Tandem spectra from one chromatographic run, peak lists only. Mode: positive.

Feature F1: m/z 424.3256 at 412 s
  424.3262 <100>
  85.0250 <87>
  337.1922 <33>
  165.0842 <26>
  355.2011 <16>
  144.0972 <13>
  180.9821 <8>
  135.1135 <6>
  107.0792 <6>
  319.1814 <6>
  147.1111 <6>
  97.0979 <5>
  263.2291 <5>
  419.1632 <5>
  149.1259 <4>
  161.1283 <4>
  338.1922 <4>
  81.0644 <4>

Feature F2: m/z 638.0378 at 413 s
  337.1918 <100>
  133.0805 <66>
  355.2018 <43>
  247.1962 <41>
  89.0559 <40>
  177.1053 <35>
  407.1885 <27>
  338.1955 <25>
  144.0726 <24>
  451.2133 <23>
  291.2221 <22>
  165.0842 <22>
  319.1820 <22>
  495.2380 <21>
  166.0853 <17>
  121.0598 <17>
  188.0969 <12>
  102.0635 <12>

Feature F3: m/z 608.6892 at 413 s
  133.0806 <100>
  89.0562 <64>
  605.4002 <52>
  177.1060 <48>
  247.1961 <47>
  451.2129 <38>
  407.1881 <37>
  121.0595 <32>
  606.4039 <31>
  144.0714 <31>
  166.0828 <27>
  291.2213 <25>
  495.2348 <25>
  165.0848 <19>
  124.0767 <17>
  147.0738 <17>
  221.1294 <15>
  188.0960 <15>

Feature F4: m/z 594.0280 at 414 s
  133.0845 <100>
  89.0585 <71>
  247.2016 <48>
  177.1095 <48>
  121.0630 <45>
  407.1993 <38>
  451.2242 <34>
  495.2498 <32>
  291.2283 <30>
  144.0755 <29>
  166.0879 <25>
  165.0889 <22>
  102.0663 <21>
  124.0800 <20>
  147.0783 <16>
  221.1360 <15>
  146.0935 <15>
  188.1009 <11>

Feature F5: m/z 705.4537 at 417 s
  133.0895 <100>
  702.4338 <80>
  247.2131 <66>
  702.9346 <62>
  89.0623 <58>
  177.1176 <49>
  291.2407 <44>
  121.0676 <33>
  703.4380 <30>
  144.0811 <23>
  451.2428 <23>
  166.0954 <21>
  365.1466 <20>
  407.2151 <19>
  124.0841 <17>
  165.0957 <17>
  495.2696 <16>
  147.0847 <16>

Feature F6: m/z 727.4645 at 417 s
  727.4561 <100>
  133.0898 <15>
  724.4470 <10>
  724.9507 <9>
  247.2123 <8>
  89.0618 <8>
  177.1171 <7>
  291.2406 <7>
  725.4547 <5>
  166.0958 <4>
  144.0805 <4>
  451.2429 <3>
  121.0680 <3>
  407.2151 <3>
  495.2687 <3>
  165.0959 <3>
  147.0851 <2>
  248.2154 <2>

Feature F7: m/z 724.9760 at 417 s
  133.0897 <100>
  247.2132 <59>
  89.0620 <51>
  291.2408 <50>
  177.1176 <49>
  144.0811 <29>
  166.0951 <27>
  121.0681 <27>
  451.2418 <22>
  165.0956 <19>
  407.2161 <17>
  221.1439 <16>
  495.2702 <16>
  147.0841 <15>
  188.1091 <15>
  102.0703 <12>
  124.0842 <12>
  87.0463 <12>

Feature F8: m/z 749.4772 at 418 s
  749.4702 <100>
  133.0896 <16>
  746.4592 <11>
  247.2128 <10>
  746.9664 <9>
  89.0622 <8>
  177.1169 <8>
  291.2408 <7>
  144.0815 <6>
  747.4694 <5>
  166.0958 <4>
  121.0686 <4>
  407.2150 <4>
  451.2424 <4>
  495.2716 <4>
  165.0956 <3>
  188.1089 <3>
  248.2173 <2>

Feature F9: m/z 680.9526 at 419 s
  133.0902 <100>
  247.2144 <68>
  177.1187 <53>
  89.0627 <52>
  291.2423 <48>
  365.1481 <46>
  121.0685 <30>
  144.0823 <29>
  407.2189 <24>
  166.0968 <23>
  165.0968 <23>
  451.2457 <22>
  337.1171 <21>
  147.0857 <20>
  221.1467 <18>
  495.2743 <17>
  188.1097 <16>
  677.4661 <14>

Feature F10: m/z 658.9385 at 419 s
  133.0902 <100>
  247.2141 <73>
  89.0626 <61>
  291.2425 <54>
  177.1185 <47>
  121.0684 <36>
  144.0820 <28>
  451.2455 <26>
  166.0964 <23>
  165.0970 <22>
  407.2177 <22>
  147.0855 <20>
  495.2741 <18>
  221.1465 <16>
  102.0707 <15>
  149.1010 <14>
  85.1038 <13>
  248.2178 <13>

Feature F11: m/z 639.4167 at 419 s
  636.3958 <100>
  636.8970 <73>
  133.0907 <70>
  247.2134 <47>
  89.0624 <39>
  637.3989 <35>
  177.1189 <34>
  121.0686 <30>
  291.2417 <28>
  166.0964 <21>
  144.0820 <19>
  451.2463 <19>
  124.0844 <15>
  407.2178 <15>
  165.0962 <15>
  495.2737 <13>
  147.0860 <13>
  102.0711 <10>

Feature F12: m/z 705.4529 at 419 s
  705.4473 <100>
  133.0905 <12>
  702.4368 <11>
  702.9417 <8>
  177.1185 <8>
  247.2143 <8>
  89.0625 <6>
  291.2417 <5>
  703.4437 <5>
  121.0686 <4>
  144.0819 <4>
  365.1479 <3>
  451.2457 <3>
  166.0956 <3>
  407.2156 <3>
  124.0852 <2>
  495.2740 <2>
  165.0967 <2>

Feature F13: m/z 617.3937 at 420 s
  617.3898 <100>
  614.3806 <15>
  614.8826 <11>
  133.0905 <9>
  247.2141 <7>
  89.0625 <6>
  121.0687 <5>
  177.1183 <5>
  615.3841 <4>
  291.2419 <4>
  144.0817 <3>
  407.2169 <3>
  451.2447 <3>
  540.0250 <2>
  495.2726 <2>
  147.0846 <2>
  165.0965 <2>
  166.0955 <2>

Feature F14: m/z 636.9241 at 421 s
  133.0901 <100>
  247.2144 <72>
  89.0622 <55>
  177.1184 <50>
  291.2417 <38>
  144.0818 <36>
  633.4380 <34>
  121.0694 <33>
  337.1160 <33>
  166.0960 <26>
  407.2166 <25>
  634.4402 <24>
  147.0847 <22>
  451.2453 <21>
  495.2696 <17>
  165.0960 <17>
  221.1461 <15>
  149.0999 <14>

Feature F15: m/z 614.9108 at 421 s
  319.2359 <100>
  133.0904 <98>
  89.0625 <73>
  247.2135 <71>
  177.1176 <55>
  121.0688 <52>
  291.2415 <47>
  451.2453 <32>
  147.0848 <25>
  407.2151 <25>
  144.0819 <24>
  165.0961 <23>
  166.0959 <23>
  320.2375 <21>
  149.1015 <20>
  495.2702 <17>
  124.0839 <16>
  87.0472 <16>

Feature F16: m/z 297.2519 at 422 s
  169.1275 <100>
  95.0887 <34>
  81.0722 <27>
  109.1039 <26>
  155.1484 <19>
  135.1205 <14>
  107.0889 <11>
  93.0726 <9>
  279.2403 <9>
  170.1302 <8>
  79.0566 <8>
  121.1048 <8>
  67.0566 <7>
  127.1158 <6>
  91.0566 <6>
  119.0882 <6>
  147.1219 <5>
  153.1329 <4>

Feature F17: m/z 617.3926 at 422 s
  617.3900 <100>
  319.2342 <36>
  614.3815 <13>
  133.0902 <10>
  614.8821 <9>
  320.2380 <8>
  89.0623 <6>
  247.2143 <6>
  615.3825 <5>
  540.0204 <5>
  177.1184 <4>
  121.0679 <4>
  165.0969 <3>
  291.2409 <3>
  144.0820 <3>
  451.2456 <3>
  615.0482 <3>
  147.0860 <3>

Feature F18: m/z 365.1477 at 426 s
  365.1486 <100>
  105.0380 <9>
  241.2216 <8>
  353.2117 <7>
  89.0605 <7>
  121.1033 <5>
  363.2694 <5>
  207.0614 <5>
  243.1069 <5>

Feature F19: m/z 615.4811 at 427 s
  319.2357 <100>
  320.2397 <17>
  133.0905 <5>
  89.0624 <3>
  321.2431 <2>
  177.1201 <2>
  165.0971 <2>
  247.2138 <1>
  291.2427 <1>
  613.0437 <1>
  613.3751 <1>
  149.1009 <1>
  241.2226 <1>

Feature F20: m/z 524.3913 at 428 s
  184.0807 <100>
  104.1107 <24>
  524.3925 <22>
  341.3195 <9>
  185.0843 <7>
  125.0045 <6>
  506.3805 <4>
  86.0997 <4>
  258.1215 <3>
  342.3231 <2>
  507.3852 <2>
  105.1141 <1>
  521.3290 <1>
  133.0914 <1>
  241.2254 <1>
  186.0866 <1>
  522.3337 <1>

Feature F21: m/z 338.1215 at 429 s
  338.1226 <100>
  251.0879 <47>
  277.1117 <37>
  318.2189 <30>
  163.0836 <28>
  105.0390 <26>
  249.1269 <26>
  335.2105 <25>
  207.0602 <23>

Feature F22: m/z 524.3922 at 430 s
  184.0809 <100>
  104.1108 <24>
  524.3938 <23>
  341.3187 <6>
  185.0843 <6>
  125.0054 <5>
  86.0997 <4>
  506.3819 <4>
  521.3282 <3>
  258.1215 <3>
  89.0635 <3>
  133.0924 <3>
  241.2275 <2>
  522.3294 <2>
  342.3227 <1>
  105.1158 <1>
  177.1203 <1>
  507.3893 <1>

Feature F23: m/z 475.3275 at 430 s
  473.3646 <100>
  475.3260 <79>
  472.3170 <24>
  472.8190 <18>
  89.0634 <7>
  133.0907 <7>
  177.1190 <4>
  371.2323 <2>
  251.0919 <2>
  149.0663 <2>
  87.0468 <2>
  144.0848 <2>
  473.2409 <2>
  375.2149 <2>
  419.2388 <1>
  325.6759 <1>
  450.8053 <1>
  109.1063 <1>

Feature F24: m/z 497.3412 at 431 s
  497.3408 <100>
  494.3334 <25>
  494.8333 <19>
  133.0912 <8>
  241.2269 <8>
  495.3351 <7>
  89.0634 <6>
  177.1192 <4>
  371.2246 <3>
  85.1029 <3>
  277.1090 <2>
  251.0928 <2>
  93.0735 <2>
  495.8370 <2>
  221.1467 <2>
  121.0716 <2>
  71.0889 <2>
  472.3244 <2>

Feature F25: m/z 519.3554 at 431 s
  519.3542 <100>
  517.3912 <51>
  184.0800 <27>
  516.3450 <16>
  516.8508 <13>
  133.0918 <12>
  104.1110 <9>
  89.0641 <7>
  177.1182 <5>
  85.1047 <4>
  341.3192 <2>
  125.0044 <2>
  102.0713 <2>
  241.2253 <2>
  517.8502 <2>
  144.0850 <2>
  166.0982 <2>
  221.1494 <2>

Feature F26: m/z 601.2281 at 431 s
  601.2283 <100>
  381.1102 <28>
  233.0883 <22>
  382.1138 <6>
  479.1860 <6>
  133.0919 <3>
  234.0915 <2>
  599.3810 <2>
  89.0624 <2>
  177.1192 <2>
  313.1683 <2>
  480.1905 <2>
  163.0810 <1>
  105.0380 <1>
  283.2767 <1>
  265.2643 <1>
  149.0635 <1>
  341.3191 <1>

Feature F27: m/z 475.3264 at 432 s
  475.3265 <100>
  473.3643 <50>
  472.3170 <34>
  472.8171 <21>
  133.0909 <9>
  89.0633 <8>
  177.1198 <6>
  450.3052 <4>
  251.0901 <3>
  207.0618 <3>
  277.1088 <3>
  85.1058 <2>
  371.2257 <2>
  80.0584 <2>
  473.8179 <2>
  144.0829 <2>
  102.0729 <1>
  166.1013 <1>

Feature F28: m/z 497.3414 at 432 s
  497.3402 <100>
  494.3319 <22>
  494.8312 <16>
  495.3342 <9>
  133.0916 <8>
  89.0627 <6>
  177.1182 <6>
  241.2267 <4>
  144.0825 <2>
  294.3286 <2>
  495.8340 <2>
  85.1035 <2>
  233.0764 <2>
  472.3185 <2>
  251.0858 <2>
  289.1762 <2>
  433.2165 <2>
  71.0886 <1>

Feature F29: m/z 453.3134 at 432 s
  453.3133 <100>
  450.3033 <64>
  450.8060 <56>
  451.3122 <15>
  133.0914 <12>
  89.0623 <9>
  251.0888 <8>
  277.1057 <6>
  321.1331 <5>
  149.0663 <4>
  428.2879 <4>
  241.2240 <4>
  177.1203 <4>
  428.7941 <4>
  275.1199 <4>
  207.0623 <3>
  233.0803 <3>
  85.1044 <3>

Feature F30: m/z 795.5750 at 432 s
  795.5762 <100>
  793.5588 <2>
  133.0915 <1>
  177.1208 <1>
  89.0628 <1>
  792.6331 <1>

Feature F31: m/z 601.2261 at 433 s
  601.2269 <100>
  381.1087 <19>
  233.0869 <16>
  479.1855 <14>
  382.1125 <4>
  480.1887 <4>
  133.0905 <4>
  89.0632 <3>
  234.0910 <2>
  599.3769 <2>
  261.1216 <1>
  177.1197 <1>
  85.1037 <1>
  313.1673 <1>
  409.1402 <1>
  261.2314 <1>
  149.0649 <1>
  163.0822 <1>

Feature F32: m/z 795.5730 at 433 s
  795.5738 <100>
  793.5573 <1>
  133.0901 <1>
  89.0635 <1>

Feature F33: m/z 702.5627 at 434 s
  133.0908 <100>
  702.5612 <56>
  89.0629 <51>
  177.1188 <50>
  685.5345 <31>
  221.1471 <14>
  686.5369 <13>
  503.3259 <12>
  85.1044 <10>
  315.3033 <9>
  178.1234 <8>
  365.1464 <8>
  127.1537 <8>
  117.0959 <8>
  265.1749 <7>
  113.1359 <6>
  131.0749 <5>
  183.2184 <5>

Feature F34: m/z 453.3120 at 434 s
  453.3107 <100>
  450.3017 <65>
  450.8033 <31>
  451.3077 <14>
  89.0626 <14>
  133.0909 <10>
  251.0899 <7>
  277.1039 <7>
  177.1191 <6>
  274.1905 <6>
  71.0875 <4>
  428.2872 <4>
  428.7869 <4>
  233.0791 <4>
  275.1205 <4>
  207.0604 <3>
  241.2271 <3>
  296.2054 <3>

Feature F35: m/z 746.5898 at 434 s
  133.0909 <100>
  746.5909 <59>
  177.1182 <53>
  89.0626 <39>
  729.5636 <25>
  221.1461 <17>
  85.1039 <12>
  113.1357 <11>
  730.5676 <11>
  117.0954 <10>
  271.2731 <9>
  315.3016 <8>
  127.1523 <8>
  547.3523 <7>
  265.1756 <6>
  99.1190 <6>
  134.0941 <6>
  178.1228 <5>

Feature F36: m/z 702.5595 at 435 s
  133.0907 <100>
  177.1183 <53>
  89.0628 <46>
  702.5607 <44>
  685.5341 <27>
  85.1046 <15>
  221.1461 <12>
  686.5342 <10>
  503.3241 <10>
  315.3020 <8>
  127.1521 <7>
  117.0949 <7>
  71.0880 <7>
  113.1363 <5>
  265.1735 <5>
  178.1233 <5>
  227.2458 <5>
  134.0935 <5>

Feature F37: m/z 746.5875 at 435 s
  133.0903 <100>
  746.5876 <63>
  177.1189 <59>
  89.0625 <48>
  729.5648 <27>
  221.1458 <17>
  85.1040 <10>
  113.1365 <10>
  271.2732 <9>
  117.0967 <8>
  730.5667 <8>
  175.1027 <8>
  547.3475 <8>
  315.3006 <8>
  309.2011 <7>
  134.0943 <7>
  131.0753 <6>
  183.2177 <6>

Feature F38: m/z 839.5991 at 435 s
  839.5987 <100>
  133.0908 <1>
  835.6451 <1>
  836.6469 <1>
  177.1188 <1>
  89.0623 <1>
  837.5881 <1>

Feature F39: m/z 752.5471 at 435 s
  752.5472 <100>
  749.5289 <1>

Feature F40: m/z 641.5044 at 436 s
  133.0907 <100>
  89.0626 <48>
  177.1189 <44>
  639.4265 <15>
  85.1040 <11>
  406.2721 <10>
  221.1466 <8>
  71.0884 <7>
  111.1223 <6>
  113.1364 <6>
  131.0754 <5>
  117.0965 <5>
  337.1112 <5>
  127.1512 <5>
  99.1190 <5>
  87.0477 <4>
  175.1035 <4>
  459.2975 <4>

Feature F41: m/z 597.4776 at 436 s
  133.0903 <100>
  89.0623 <67>
  177.1180 <33>
  381.1090 <22>
  233.0847 <19>
  595.3965 <18>
  85.1035 <13>
  149.0652 <12>
  163.0813 <12>
  71.0885 <10>
  479.1840 <9>
  221.1437 <7>
  362.2451 <6>
  415.2725 <6>
  99.1193 <5>
  134.0942 <5>
  111.1211 <5>
  571.8533 <5>

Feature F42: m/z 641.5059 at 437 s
  133.0901 <100>
  89.0628 <65>
  177.1180 <50>
  85.1044 <13>
  639.4306 <10>
  134.0942 <8>
  639.3973 <7>
  406.2773 <7>
  113.1364 <7>
  99.1197 <6>
  221.1489 <6>
  127.1524 <6>
  638.4228 <6>
  592.4037 <6>
  131.0749 <6>
  117.0949 <5>
  459.2970 <5>
  178.1221 <5>

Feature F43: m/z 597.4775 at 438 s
  133.0904 <100>
  89.0622 <60>
  177.1181 <43>
  85.1041 <17>
  127.1517 <9>
  595.4014 <9>
  71.0891 <8>
  340.2297 <7>
  113.1372 <6>
  221.1454 <6>
  362.2466 <6>
  117.0948 <6>
  99.1196 <5>
  178.1216 <5>
  283.1880 <5>
  134.0937 <4>
  415.2666 <4>
  111.1200 <4>

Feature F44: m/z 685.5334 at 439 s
  133.0905 <100>
  89.0627 <55>
  177.1177 <46>
  85.1041 <13>
  117.0952 <11>
  221.1440 <10>
  134.0940 <8>
  113.1369 <8>
  183.2182 <7>
  131.0739 <7>
  384.2561 <7>
  87.0472 <6>
  315.2974 <6>
  127.1535 <6>
  503.3205 <5>
  99.1202 <5>
  71.0885 <5>
  265.1737 <4>

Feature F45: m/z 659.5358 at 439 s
  133.0902 <100>
  177.1181 <51>
  89.0628 <50>
  641.5063 <27>
  642.5090 <13>
  659.5373 <13>
  85.1040 <12>
  315.3003 <12>
  459.2963 <12>
  221.1460 <11>
  271.2723 <9>
  113.1355 <8>
  134.0938 <8>
  127.1528 <6>
  99.1199 <6>
  117.0944 <6>
  183.2172 <6>
  227.2453 <5>

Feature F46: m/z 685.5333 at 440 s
  133.0909 <100>
  89.0627 <57>
  177.1185 <45>
  85.1042 <17>
  117.0949 <11>
  183.2161 <11>
  113.1365 <10>
  127.1530 <8>
  221.1445 <8>
  99.1194 <7>
  87.0471 <6>
  636.4256 <6>
  178.1196 <6>
  682.4399 <6>
  134.0940 <6>
  315.3006 <6>
  355.2952 <6>
  71.0874 <5>

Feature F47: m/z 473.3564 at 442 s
  473.3614 <100>
  89.0630 <4>
  133.0909 <3>
  177.1177 <1>
  251.0860 <1>
  207.0584 <1>
  450.3025 <1>
  471.3479 <1>
  277.1079 <1>
  144.0832 <1>
  233.0791 <1>
  85.1061 <1>
  87.0475 <1>
  318.2174 <1>
  321.1365 <1>
  450.8017 <1>
  333.2041 <1>
  102.0721 <1>

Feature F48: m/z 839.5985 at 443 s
  839.5988 <100>
  133.0905 <2>
  89.0626 <1>
  836.6439 <1>
  177.1192 <1>

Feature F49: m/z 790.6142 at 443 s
  133.0905 <100>
  790.6166 <73>
  177.1181 <57>
  89.0626 <40>
  773.5867 <23>
  221.1456 <17>
  183.2168 <15>
  774.5922 <12>
  315.3019 <10>
  117.0950 <10>
  113.1360 <10>
  127.1525 <10>
  271.2722 <9>
  85.1043 <8>
  227.2435 <7>
  134.0937 <6>
  131.0747 <6>
  309.1998 <6>

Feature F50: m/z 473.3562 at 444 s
  473.3611 <100>
  133.0912 <9>
  89.0628 <8>
  471.3422 <6>
  251.0870 <3>
  318.2154 <2>
  177.1170 <2>
  277.1065 <2>
  450.2958 <2>
  321.1294 <2>
  207.0614 <2>
  233.0761 <2>
  85.1059 <2>
  333.2014 <2>
  144.0748 <1>
  175.1015 <1>
  181.0437 <1>
  183.0841 <1>

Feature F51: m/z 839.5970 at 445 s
  839.5977 <100>
  133.0904 <2>
  89.0632 <1>
  177.1174 <1>
  836.6469 <1>

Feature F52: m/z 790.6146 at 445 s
  133.0904 <100>
  790.6133 <64>
  177.1183 <60>
  89.0620 <40>
  773.5862 <23>
  183.2170 <22>
  221.1448 <16>
  117.0952 <14>
  315.3004 <13>
  271.2728 <11>
  227.2451 <9>
  774.5909 <9>
  127.1527 <8>
  113.1361 <8>
  134.0948 <7>
  131.0748 <7>
  87.0471 <6>
  85.1052 <6>

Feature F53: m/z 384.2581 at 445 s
  384.2589 <100>
  251.0884 <21>
  277.1050 <13>
  207.0617 <12>
  362.2459 <11>
  233.0793 <11>
  321.1334 <6>
  362.7442 <5>
  163.0333 <4>
  275.1969 <4>
  183.0849 <4>
  181.0437 <4>
  205.0974 <3>
  365.1607 <3>
  340.2365 <3>
  227.1122 <3>
  271.1408 <3>
  293.1524 <3>

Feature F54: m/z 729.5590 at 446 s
  133.0898 <100>
  177.1185 <56>
  89.0625 <51>
  183.2175 <18>
  85.1044 <15>
  221.1467 <13>
  271.2743 <10>
  127.1541 <9>
  134.0939 <8>
  87.0481 <8>
  726.4929 <7>
  71.0870 <7>
  117.0943 <7>
  315.3020 <6>
  113.1356 <6>
  175.1006 <6>
  265.1748 <5>
  131.0722 <5>

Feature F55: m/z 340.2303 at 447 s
  340.2312 <100>
  105.0368 <31>
  251.0885 <30>
  163.0800 <17>
  207.0602 <17>
  277.1047 <16>
  233.0781 <14>
  321.1328 <13>
  161.0707 <11>
  318.2182 <11>
  225.0697 <9>
  227.1096 <9>
  163.0334 <7>
  318.7169 <7>
  181.0438 <7>
  298.2863 <7>
  189.0497 <6>
  183.0835 <6>

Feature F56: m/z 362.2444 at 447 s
  362.2434 <100>
  207.0605 <24>
  277.1034 <24>
  251.0886 <23>
  340.2304 <19>
  233.0775 <12>
  321.1299 <9>
  161.0695 <9>
  271.1392 <8>
  163.0792 <7>
  227.1130 <7>
  340.7339 <6>
  181.0467 <6>
  183.0845 <6>
  105.0373 <5>
  189.0499 <5>
  205.0985 <4>
  225.0715 <4>

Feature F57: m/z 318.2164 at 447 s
  318.2166 <100>
  251.0882 <39>
  277.1039 <34>
  207.0606 <34>
  149.0655 <30>
  150.0672 <20>
  183.0841 <19>
  233.0775 <19>
  105.0370 <15>
  163.0315 <14>
  189.0490 <14>
  161.0712 <12>
  181.0432 <12>
  205.0977 <12>
  227.1120 <10>
  225.0725 <9>
  296.2031 <8>
  252.0920 <7>

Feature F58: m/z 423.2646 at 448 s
  180.9959 <100>
  153.0000 <41>
  162.9845 <33>
  199.0069 <17>
  134.9886 <9>
  237.0607 <5>
  181.9996 <4>
  154.0050 <2>
  311.1351 <2>
  255.0708 <1>
  171.0114 <1>
  163.9888 <1>
  89.0623 <1>
  133.0900 <1>

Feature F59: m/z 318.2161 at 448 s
  318.2174 <100>
  251.0880 <37>
  207.0621 <35>
  150.0683 <22>
  277.1053 <21>
  149.0648 <21>
  161.0704 <20>
  233.0765 <20>
  183.0830 <17>
  163.0334 <17>
  189.0492 <14>
  105.0371 <12>
  296.2045 <11>
  181.0438 <9>
  205.0981 <9>
  227.1118 <7>
  225.0712 <6>
  106.0399 <5>

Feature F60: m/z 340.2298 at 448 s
  298.2845 <100>
  280.2720 <71>
  340.2311 <70>
  163.0812 <39>
  105.0365 <33>
  251.0883 <27>
  299.2871 <23>
  233.0778 <20>
  142.1635 <18>
  277.1054 <18>
  207.0616 <16>
  318.2175 <13>
  281.2768 <12>
  161.0698 <12>
  154.1269 <11>
  172.1372 <10>
  109.1054 <9>
  181.0464 <8>

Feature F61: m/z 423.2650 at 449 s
  180.9959 <100>
  152.9999 <48>
  162.9847 <36>
  199.0070 <16>
  134.9885 <11>
  237.0605 <4>
  181.9994 <4>
  154.0036 <2>
  171.0111 <2>
  255.0716 <2>
  163.9883 <2>
  311.1366 <1>
  183.0003 <1>

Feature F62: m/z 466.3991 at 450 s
  89.0625 <100>
  133.0908 <85>
  180.9961 <78>
  177.1181 <38>
  252.1754 <37>
  85.1035 <21>
  199.0072 <13>
  71.0884 <12>
  162.9870 <12>
  195.1281 <9>
  113.1367 <9>
  153.0020 <8>
  239.1555 <8>
  318.2232 <8>
  283.1838 <7>
  183.2192 <6>
  161.0697 <5>
  111.1218 <5>

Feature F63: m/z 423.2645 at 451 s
  180.9958 <100>
  152.9999 <48>
  162.9846 <36>
  199.0070 <18>
  134.9884 <10>
  237.0602 <5>
  181.9989 <5>
  89.0628 <3>
  255.0715 <2>
  163.9891 <2>
  133.0907 <2>
  154.0042 <2>
  183.0000 <1>
  311.1372 <1>
  171.0115 <1>

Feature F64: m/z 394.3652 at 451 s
  195.1296 <100>
  89.0623 <99>
  133.0902 <72>
  85.1034 <33>
  151.1023 <17>
  177.1185 <12>
  391.7647 <12>
  71.0846 <11>
  81.0689 <11>
  107.0747 <10>
  249.0521 <9>
  95.0885 <9>
  86.1056 <8>

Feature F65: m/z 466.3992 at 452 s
  89.0627 <100>
  133.0897 <79>
  180.9961 <53>
  177.1169 <30>
  85.1049 <24>
  283.1858 <19>
  162.9840 <16>
  71.0875 <14>
  199.0065 <13>
  153.0017 <13>
  239.1572 <12>
  252.1791 <10>
  463.3210 <8>
  237.0580 <7>
  195.1311 <6>
  134.0943 <6>
  274.1904 <5>
  183.2148 <5>

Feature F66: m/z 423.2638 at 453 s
  180.9953 <100>
  152.9997 <50>
  162.9843 <33>
  199.0067 <14>
  134.9882 <10>
  89.0622 <6>
  237.0608 <5>
  181.9999 <5>
  133.0902 <5>
  154.0034 <2>
  85.1031 <2>
  311.1341 <2>
  255.0710 <2>
  106.9924 <2>
  239.1562 <2>
  171.0120 <2>
  71.0878 <1>
  163.9890 <1>

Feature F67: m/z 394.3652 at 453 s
  89.0621 <100>
  133.0892 <97>
  195.1291 <83>
  151.1026 <28>
  177.1179 <24>
  85.1035 <18>
  71.0889 <16>
  196.1314 <13>
  377.3355 <9>
  183.2164 <8>
  159.1232 <8>
  127.1547 <8>
  157.1103 <7>
  367.2101 <7>
  109.1051 <7>

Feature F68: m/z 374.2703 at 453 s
  337.2150 <100>
  149.0175 <45>
  131.0058 <43>
  167.0285 <23>
  319.2051 <22>
  338.2184 <17>
  112.0318 <17>
  355.2267 <17>
  223.0548 <13>
  95.0884 <12>
  197.1261 <9>
  89.0631 <9>
  263.2451 <8>
  133.0899 <6>
  206.1319 <6>
  81.0722 <5>
  123.1212 <4>
  161.1368 <4>

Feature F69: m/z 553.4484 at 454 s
  133.0904 <100>
  89.0628 <62>
  374.2697 <55>
  337.2151 <45>
  177.1183 <37>
  206.1328 <28>
  197.1267 <25>
  149.0163 <24>
  243.1493 <23>
  374.7706 <17>
  112.0310 <16>
  551.3714 <14>
  183.2177 <13>
  131.0057 <12>
  85.1034 <11>
  338.2176 <11>
  371.2426 <10>
  327.2139 <9>

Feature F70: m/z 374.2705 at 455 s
  337.2165 <100>
  149.0164 <42>
  131.0062 <41>
  167.0278 <24>
  319.2024 <22>
  338.2197 <19>
  355.2250 <18>
  149.0644 <17>
  89.0632 <14>
  95.0884 <13>
  223.0568 <12>
  121.0358 <10>
  112.0323 <10>
  197.1271 <9>
  133.0905 <8>
  206.1312 <8>
  85.1042 <7>
  112.9926 <7>

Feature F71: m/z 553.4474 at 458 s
  374.2695 <100>
  337.2148 <61>
  374.7719 <39>
  206.1310 <29>
  197.1262 <27>
  149.0163 <17>
  133.0904 <16>
  89.0628 <15>
  338.2202 <15>
  243.1501 <14>
  355.2261 <13>
  263.2445 <11>
  167.0276 <11>
  131.0044 <10>
  319.2039 <10>
  375.2744 <8>
  551.3665 <8>
  337.2840 <7>

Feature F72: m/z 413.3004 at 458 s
  413.3008 <100>
  355.2971 <4>
  159.1203 <3>
  161.1396 <3>
  213.1751 <2>
  95.0880 <2>
  395.3805 <2>
  411.3125 <2>
  133.1054 <2>
  263.2434 <2>
  139.0578 <2>
  175.1489 <1>

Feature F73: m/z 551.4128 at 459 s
  374.2701 <100>
  337.2156 <77>
  374.7709 <55>
  206.1314 <31>
  197.1257 <29>
  149.0164 <27>
  243.1504 <20>
  167.0278 <16>
  375.2752 <14>
  131.0054 <14>
  355.2270 <14>
  338.2165 <13>
  548.3746 <12>
  263.2466 <12>
  319.2039 <12>
  393.2437 <11>
  133.0890 <10>
  337.2854 <9>

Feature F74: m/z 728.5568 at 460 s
  374.2695 <100>
  377.2780 <52>
  374.7717 <41>
  375.2721 <16>
  206.1317 <9>
  378.2812 <8>
  337.2141 <8>
  243.1501 <6>
  197.1254 <6>
  263.2449 <3>
  375.7737 <3>
  376.2672 <3>
  133.0907 <2>
  338.2182 <2>
  393.2387 <2>
  355.2275 <2>
  725.4893 <2>
  167.0279 <2>

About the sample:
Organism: Homo sapiens
Acquired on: maXis
Preparation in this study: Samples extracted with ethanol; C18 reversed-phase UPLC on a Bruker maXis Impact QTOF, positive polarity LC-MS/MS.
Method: C18 RP-UPLC maXis Impact positive mode
Material: feces
Clinical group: healthy late preterm infant
